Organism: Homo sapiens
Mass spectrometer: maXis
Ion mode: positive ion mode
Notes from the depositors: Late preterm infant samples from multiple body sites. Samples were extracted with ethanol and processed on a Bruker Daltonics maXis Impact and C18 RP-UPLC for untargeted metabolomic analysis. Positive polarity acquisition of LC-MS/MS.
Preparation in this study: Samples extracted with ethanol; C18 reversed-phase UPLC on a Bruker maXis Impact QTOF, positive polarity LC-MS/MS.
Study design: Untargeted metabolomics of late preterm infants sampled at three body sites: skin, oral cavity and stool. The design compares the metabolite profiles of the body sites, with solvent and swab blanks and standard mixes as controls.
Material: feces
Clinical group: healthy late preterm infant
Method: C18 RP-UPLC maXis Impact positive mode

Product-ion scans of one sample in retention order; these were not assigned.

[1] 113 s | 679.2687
m/z | relative abundance
337.113 | 0.50
338.119 | 0.07
339.116 | 0.04
365.145 | 1.00
366.149 | 0.22

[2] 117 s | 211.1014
m/z | relative abundance
77.041 | 0.06
84.962 | 0.09
95.052 | 0.10
105.036 | 1.00
109.068 | 0.05
135.083 | 0.04
140.049 | 0.05
149.064 | 0.40
150.066 | 0.06
193.139 | 0.15

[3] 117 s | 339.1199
m/z | relative abundance
105.036 | 0.34
149.016 | 0.09
151.013 | 0.12
163.079 | 0.27
169.020 | 0.08
179.006 | 0.05
191.030 | 0.05
217.044 | 0.24
219.058 | 0.06
235.054 | 0.22
247.059 | 0.07
337.115 | 1.00

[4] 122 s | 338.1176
m/z | relative abundance
131.004 | 0.53
149.017 | 0.31
151.014 | 0.39
167.025 | 0.17
169.022 | 0.30
191.027 | 0.21
197.016 | 0.17
197.134 | 0.19
199.035 | 0.18
215.026 | 0.19
217.043 | 0.17
235.057 | 0.17
247.059 | 0.19
338.117 | 1.00

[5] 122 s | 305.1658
m/z | relative abundance
105.036 | 0.02
137.063 | 0.24
138.069 | 0.02
149.016 | 0.02
151.080 | 0.01
155.042 | 0.02
164.985 | 0.01
197.015 | 0.02
213.095 | 0.02
215.005 | 0.01
215.033 | 0.02
217.043 | 0.02
233.019 | 0.02
235.055 | 0.02
285.073 | 0.01
305.165 | 1.00

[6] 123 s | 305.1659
m/z | relative abundance
105.036 | 0.04
122.040 | 0.02
137.063 | 0.25
138.067 | 0.03
149.022 | 0.01
167.030 | 0.01
197.017 | 0.02
215.035 | 0.01
217.044 | 0.02
305.166 | 1.00

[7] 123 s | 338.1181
m/z | relative abundance
105.038 | 0.39
131.006 | 0.49
149.014 | 0.37
167.027 | 0.44
169.021 | 0.29
173.015 | 0.19
191.025 | 0.25
215.023 | 0.17
235.056 | 0.45
247.053 | 0.35
260.028 | 0.19
338.117 | 1.00

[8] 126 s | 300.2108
m/z | relative abundance
89.062 | 0.58
105.037 | 0.13
122.041 | 0.13
130.068 | 0.08
133.091 | 0.25
137.064 | 1.00
167.025 | 0.05
177.118 | 0.08
197.017 | 0.09
215.030 | 0.07
239.156 | 0.05

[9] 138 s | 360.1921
m/z | relative abundance
105.037 | 0.71
140.052 | 0.05
149.065 | 0.06
163.080 | 1.00
164.085 | 0.08
181.055 | 0.58
182.058 | 0.07
283.079 | 0.04

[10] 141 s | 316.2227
m/z | relative abundance
102.095 | 0.20
105.037 | 0.41
115.043 | 0.04
123.120 | 0.07
149.065 | 1.00
150.068 | 0.11
316.222 | 0.05

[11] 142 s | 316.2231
m/z | relative abundance
102.095 | 0.23
105.037 | 0.43
115.043 | 0.03
123.120 | 0.09
128.111 | 0.03
149.065 | 1.00
150.068 | 0.11
217.083 | 0.04
316.222 | 0.05

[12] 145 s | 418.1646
m/z | relative abundance
105.037 | 0.06
116.074 | 0.22
123.049 | 0.13
149.018 | 0.06
149.066 | 0.05
151.044 | 1.00
152.045 | 0.08
153.060 | 0.06
163.046 | 0.09
165.060 | 0.14
181.053 | 0.08
193.054 | 0.07
207.074 | 0.09
209.085 | 0.12
233.088 | 0.05
285.085 | 0.08
303.097 | 0.94
304.100 | 0.12
